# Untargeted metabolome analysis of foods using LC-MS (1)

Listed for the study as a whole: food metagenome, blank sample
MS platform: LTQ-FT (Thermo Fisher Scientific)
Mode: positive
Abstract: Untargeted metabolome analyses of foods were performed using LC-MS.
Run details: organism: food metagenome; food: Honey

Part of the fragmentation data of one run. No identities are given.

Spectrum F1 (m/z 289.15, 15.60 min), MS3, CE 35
strong (>30%): 228.9939 253.0776 271.1404
medium (5-30%): 109.1851 139.2491 151.0903 183.0128 206.9336 211.1757 221.2174 243.0776 247.1727 260.7386 261.3588

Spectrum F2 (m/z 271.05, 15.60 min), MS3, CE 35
strong (>30%): 173.0486 181.1691 182.8896 207.0308 223.0589 224.9341 241.1661 253.3243
medium (5-30%): 127.0028 151.0955 187.0627 197.2469 199.0147 235.0876

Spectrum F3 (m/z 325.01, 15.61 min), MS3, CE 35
strong (>30%): 203.0999 267.2855 269.3297 271.1281 279.2213 306.9886
medium (5-30%): 145.0472

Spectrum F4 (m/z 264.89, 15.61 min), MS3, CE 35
strong (>30%): 228.7835
medium (5-30%): 162.9211

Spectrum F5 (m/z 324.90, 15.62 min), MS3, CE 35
strong (>30%): 271.0037 307.0151

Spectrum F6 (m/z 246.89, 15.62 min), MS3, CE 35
strong (>30%): 155.0677 174.9495 176.8822 203.2816 217.3131 219.1349 229.1829
medium (5-30%): 186.9286 191.0850 201.0226 205.0572 225.1323

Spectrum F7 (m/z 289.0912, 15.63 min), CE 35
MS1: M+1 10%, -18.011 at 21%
strong (>30%): 126.9722 253.0039 271.1068
medium (5-30%): 144.9649 162.9850 198.9768 211.0166 222.9860 225.0310 241.0454 243.0609 261.1558
weak (<5%): 229.0523 235.0830

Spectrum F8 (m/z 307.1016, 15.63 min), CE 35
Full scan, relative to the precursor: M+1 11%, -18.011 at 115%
strong (>30%): 270.9885 289.0136
medium (5-30%): 126.9177 144.9621 162.9504 199.0080 204.0556 229.0641 240.9658 243.2112 253.0026 258.9776 261.1055 279.0556

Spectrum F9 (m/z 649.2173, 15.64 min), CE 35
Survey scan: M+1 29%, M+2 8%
strong (>30%): 288.7075 324.9612 325.7800 632.1282
medium (5-30%): 224.2167 235.0047 248.0398 289.7805 308.1542 373.1784 451.9909 488.0398 596.3126 631.4096

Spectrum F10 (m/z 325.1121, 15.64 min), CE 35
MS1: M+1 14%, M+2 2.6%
strong (>30%): 273.0050 291.0526 309.2001
medium (5-30%): 162.8581 163.9897 164.9010 182.8183 249.1450 253.1398 254.8873 260.9064 288.8266 290.2547 299.1642

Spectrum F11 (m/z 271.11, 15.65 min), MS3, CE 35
strong (>30%): 252.9792
medium (5-30%): 108.9282 126.8894 144.7875 160.6352 168.9166 183.0968 199.0138 205.1116 215.2315 223.0120 225.1290 234.9610 243.1122

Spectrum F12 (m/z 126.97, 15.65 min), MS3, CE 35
strong (>30%): 98.9301 108.8990
medium (5-30%): 80.9945 96.9940
